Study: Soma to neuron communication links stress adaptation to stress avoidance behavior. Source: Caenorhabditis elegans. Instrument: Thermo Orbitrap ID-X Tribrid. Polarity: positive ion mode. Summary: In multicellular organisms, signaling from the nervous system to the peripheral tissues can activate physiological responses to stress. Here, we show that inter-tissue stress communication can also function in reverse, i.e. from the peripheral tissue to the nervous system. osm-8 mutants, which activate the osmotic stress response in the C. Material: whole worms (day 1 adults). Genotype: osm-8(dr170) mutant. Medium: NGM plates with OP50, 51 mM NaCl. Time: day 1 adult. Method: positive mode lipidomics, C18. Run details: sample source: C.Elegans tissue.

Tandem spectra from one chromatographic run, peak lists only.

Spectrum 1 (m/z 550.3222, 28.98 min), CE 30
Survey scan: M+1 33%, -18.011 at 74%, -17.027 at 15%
Large (above 33% of base peak) | 71.347, 84.224, 91.164, 119.548, 184.727, 475.326, 508.275

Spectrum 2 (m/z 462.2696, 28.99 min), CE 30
Large (above 33% of base peak) | 74.096, 88.112, 97.065, 99.044, 460.228

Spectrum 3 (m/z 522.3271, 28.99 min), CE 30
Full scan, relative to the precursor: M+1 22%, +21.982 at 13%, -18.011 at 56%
Large (above 33% of base peak) | 95.085, 99.044, 101.059, 113.060

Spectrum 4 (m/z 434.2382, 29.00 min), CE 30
Large (above 33% of base peak) | 74.096, 88.112, 97.065, 397.753

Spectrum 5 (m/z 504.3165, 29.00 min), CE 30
Medium (8-33%) | 59.060, 65.003, 99.899, 122.155, 171.925
Large (above 33% of base peak) | 88.112, 123.081

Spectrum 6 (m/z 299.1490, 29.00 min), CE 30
Large (above 33% of base peak) | 53.446, 66.572, 69.716, 88.546, 95.887, 299.151

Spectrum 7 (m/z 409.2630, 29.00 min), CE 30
Large (above 33% of base peak) | 50.507, 55.698, 100.410, 111.988, 129.673

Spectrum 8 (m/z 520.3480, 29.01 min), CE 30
Large (above 33% of base peak) | 74.097, 88.112, 99.044, 102.127, 111.081, 277.936

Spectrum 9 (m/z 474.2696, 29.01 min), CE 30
Medium (8-33%) | 86.904, 270.550
Large (above 33% of base peak) | 51.226, 74.096, 88.112, 108.303, 226.526

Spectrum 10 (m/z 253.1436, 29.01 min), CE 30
Large (above 33% of base peak) | 52.784, 68.191, 69.139, 245.964, 253.141

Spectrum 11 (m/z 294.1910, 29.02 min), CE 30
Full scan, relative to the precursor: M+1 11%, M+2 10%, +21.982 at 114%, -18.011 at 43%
Large (above 33% of base peak) | 90.770, 94.151, 114.158, 115.075, 118.856, 123.080

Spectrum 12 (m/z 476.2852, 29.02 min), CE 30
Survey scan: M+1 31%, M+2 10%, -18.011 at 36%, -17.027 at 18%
Large (above 33% of base peak) | 59.060, 74.096, 97.065, 416.134

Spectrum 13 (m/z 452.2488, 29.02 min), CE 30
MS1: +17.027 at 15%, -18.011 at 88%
Large (above 33% of base peak) | 56.076, 63.460, 97.065, 116.899, 147.644

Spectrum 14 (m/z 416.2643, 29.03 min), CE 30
Large (above 33% of base peak) | 51.791, 59.060, 88.112, 92.327, 114.549, 119.086

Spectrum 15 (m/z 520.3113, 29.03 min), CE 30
Large (above 33% of base peak) | 88.112, 97.064, 98.988, 241.848, 485.532

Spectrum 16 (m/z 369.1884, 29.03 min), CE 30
Large (above 33% of base peak) | 60.139, 68.555, 134.776, 149.555, 149.912, 169.664, 287.732

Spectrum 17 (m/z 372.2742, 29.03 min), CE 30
Large (above 33% of base peak) | 88.112

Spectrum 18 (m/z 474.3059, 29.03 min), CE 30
Large (above 33% of base peak) | 58.922, 88.112, 155.992, 341.796, 381.393

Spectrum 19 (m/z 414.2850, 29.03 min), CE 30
Large (above 33% of base peak) | 59.060, 62.747, 74.845, 88.112, 102.128

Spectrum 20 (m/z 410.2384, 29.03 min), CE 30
Large (above 33% of base peak) | 97.065, 97.909, 203.124, 240.913

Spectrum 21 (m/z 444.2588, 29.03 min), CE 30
Large (above 33% of base peak) | 58.090, 80.894, 88.112, 215.226

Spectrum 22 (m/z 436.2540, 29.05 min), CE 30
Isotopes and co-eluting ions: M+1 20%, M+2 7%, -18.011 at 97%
Large (above 33% of base peak) | 55.997, 74.096, 98.886, 99.044

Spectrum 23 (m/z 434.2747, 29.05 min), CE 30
Large (above 33% of base peak) | 59.060, 74.097, 88.112, 97.064, 99.043, 123.081

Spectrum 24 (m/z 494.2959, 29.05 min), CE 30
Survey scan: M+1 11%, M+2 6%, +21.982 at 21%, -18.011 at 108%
Large (above 33% of base peak) | 62.555, 70.416, 77.377, 82.198, 97.065, 110.950, 131.680, 192.391

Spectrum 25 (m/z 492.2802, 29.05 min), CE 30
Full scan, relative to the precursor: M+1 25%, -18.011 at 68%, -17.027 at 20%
Large (above 33% of base peak) | 60.968, 67.932, 74.097, 88.112

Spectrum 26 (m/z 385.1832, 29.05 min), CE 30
Large (above 33% of base peak) | 55.085, 88.112, 97.065, 123.080

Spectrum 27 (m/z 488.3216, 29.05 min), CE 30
Large (above 33% of base peak) | 58.963, 88.112, 102.128, 109.065, 123.080, 287.832, 402.894

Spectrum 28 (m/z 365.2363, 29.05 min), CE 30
Large (above 33% of base peak) | 51.125, 59.060, 72.470, 77.780, 78.414, 78.523, 80.697, 94.365, 98.562

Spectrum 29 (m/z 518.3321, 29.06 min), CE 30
Large (above 33% of base peak) | 88.112, 97.065, 283.258, 352.407, 367.367

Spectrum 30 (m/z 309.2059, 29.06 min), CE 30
Large (above 33% of base peak) | 81.991, 123.080, 261.326

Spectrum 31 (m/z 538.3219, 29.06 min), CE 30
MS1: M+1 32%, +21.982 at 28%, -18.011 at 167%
Large (above 33% of base peak) | 123.080, 204.792, 216.012, 312.948

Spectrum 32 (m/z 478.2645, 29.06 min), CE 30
Large (above 33% of base peak) | 84.928, 97.064, 167.203, 269.197

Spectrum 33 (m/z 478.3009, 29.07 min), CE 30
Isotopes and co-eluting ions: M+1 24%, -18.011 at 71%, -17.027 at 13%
Large (above 33% of base peak) | 50.924, 52.489, 59.060, 94.310, 95.206, 97.064, 105.485, 177.366

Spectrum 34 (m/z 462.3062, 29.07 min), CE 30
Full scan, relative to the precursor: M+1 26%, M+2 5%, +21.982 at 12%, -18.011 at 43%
Medium (8-33%) | 97.065, 252.756, 295.115, 457.555
Large (above 33% of base peak) | 59.060, 88.112, 99.044, 102.127

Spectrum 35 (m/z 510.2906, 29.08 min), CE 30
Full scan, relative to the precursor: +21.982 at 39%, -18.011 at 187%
Large (above 33% of base peak) | 57.980, 59.112, 101.501, 228.595, 276.012, 285.972

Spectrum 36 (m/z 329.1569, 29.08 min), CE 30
Large (above 33% of base peak) | 68.554, 80.631, 89.561, 96.578, 148.346, 208.000

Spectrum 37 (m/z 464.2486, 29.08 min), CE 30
Large (above 33% of base peak) | 63.495, 70.448, 93.442, 99.044, 113.060

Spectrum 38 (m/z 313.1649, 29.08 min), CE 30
Large (above 33% of base peak) | 54.873, 59.795, 88.951, 104.847, 118.592, 131.602, 149.470, 313.161

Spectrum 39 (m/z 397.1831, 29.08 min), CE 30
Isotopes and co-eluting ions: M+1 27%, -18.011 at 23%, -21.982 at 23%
Large (above 33% of base peak) | 70.117, 73.887, 106.521, 134.418, 209.080, 251.473, 330.304

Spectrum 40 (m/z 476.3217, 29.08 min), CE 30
Large (above 33% of base peak) | 74.096, 98.953, 169.087, 317.115, 366.344, 459.891

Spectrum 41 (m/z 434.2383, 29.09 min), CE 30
Medium (8-33%) | 97.064, 104.068, 169.086
Large (above 33% of base peak) | 74.097, 88.112

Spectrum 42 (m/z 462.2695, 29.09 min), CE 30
Large (above 33% of base peak) | 55.940, 88.112, 97.064, 102.128, 119.084, 169.084, 207.145, 333.763

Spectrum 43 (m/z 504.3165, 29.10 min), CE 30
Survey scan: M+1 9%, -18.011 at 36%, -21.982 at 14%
Large (above 33% of base peak) | 59.060, 88.112, 94.929, 97.065

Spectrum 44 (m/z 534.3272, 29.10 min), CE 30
Large (above 33% of base peak) | 88.112, 123.081, 273.296, 297.694

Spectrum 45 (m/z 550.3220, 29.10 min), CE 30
Large (above 33% of base peak) | 59.955, 64.937, 246.265, 267.147, 278.350, 513.121

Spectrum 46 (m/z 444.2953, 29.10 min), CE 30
Large (above 33% of base peak) | 88.112, 154.183, 198.978, 366.362, 395.198

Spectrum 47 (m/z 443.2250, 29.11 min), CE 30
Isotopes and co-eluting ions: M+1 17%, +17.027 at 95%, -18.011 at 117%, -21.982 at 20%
Large (above 33% of base peak) | 59.060, 88.112, 261.768, 417.419

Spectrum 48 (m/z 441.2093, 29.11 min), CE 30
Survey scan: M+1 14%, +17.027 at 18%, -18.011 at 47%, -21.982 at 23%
Large (above 33% of base peak) | 119.189, 134.054

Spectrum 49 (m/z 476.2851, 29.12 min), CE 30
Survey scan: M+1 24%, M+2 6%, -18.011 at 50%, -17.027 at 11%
Large (above 33% of base peak) | 59.060, 60.924, 74.096, 88.112, 102.128, 111.115, 227.257

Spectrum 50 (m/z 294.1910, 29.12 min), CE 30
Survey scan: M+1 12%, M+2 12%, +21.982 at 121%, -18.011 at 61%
Large (above 33% of base peak) | 61.977, 69.532, 117.805, 140.335, 150.249, 288.032

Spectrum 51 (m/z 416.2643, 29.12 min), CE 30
Large (above 33% of base peak) | 81.801, 88.112, 95.396, 97.065, 108.221, 113.605, 123.633, 145.243, 375.949

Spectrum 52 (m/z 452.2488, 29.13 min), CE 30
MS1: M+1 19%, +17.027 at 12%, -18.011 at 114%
Large (above 33% of base peak) | 95.867, 99.044, 100.857, 368.042

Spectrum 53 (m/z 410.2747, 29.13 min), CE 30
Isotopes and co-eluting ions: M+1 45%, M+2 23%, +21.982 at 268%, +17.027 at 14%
Large (above 33% of base peak) | 179.782, 264.047, 308.169, 323.905

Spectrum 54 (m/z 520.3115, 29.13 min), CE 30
Large (above 33% of base peak) | 88.112, 97.065, 99.044, 123.080, 238.793, 411.044, 503.734

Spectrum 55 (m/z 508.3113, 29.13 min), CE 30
Large (above 33% of base peak) | 88.112, 99.045, 179.916, 434.371

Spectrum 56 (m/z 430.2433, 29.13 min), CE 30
Medium (8-33%) | 82.002, 274.285
Large (above 33% of base peak) | 74.097, 88.112, 195.089

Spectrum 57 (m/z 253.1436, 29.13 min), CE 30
Large (above 33% of base peak) | 56.471, 66.793, 71.744, 74.195, 157.240, 204.614, 238.556, 242.411, 253.143

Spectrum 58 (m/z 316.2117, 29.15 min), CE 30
Large (above 33% of base peak) | 64.992, 88.112, 111.043, 113.061, 173.049, 253.145, 305.769, 316.214

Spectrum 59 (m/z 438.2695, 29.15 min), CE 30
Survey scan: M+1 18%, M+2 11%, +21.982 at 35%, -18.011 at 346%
Large (above 33% of base peak) | 58.849, 95.504, 111.250, 167.014, 187.557, 229.807, 271.760, 344.586

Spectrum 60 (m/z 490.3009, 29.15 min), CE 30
Large (above 33% of base peak) | 59.060, 74.096, 88.112, 99.044, 183.099
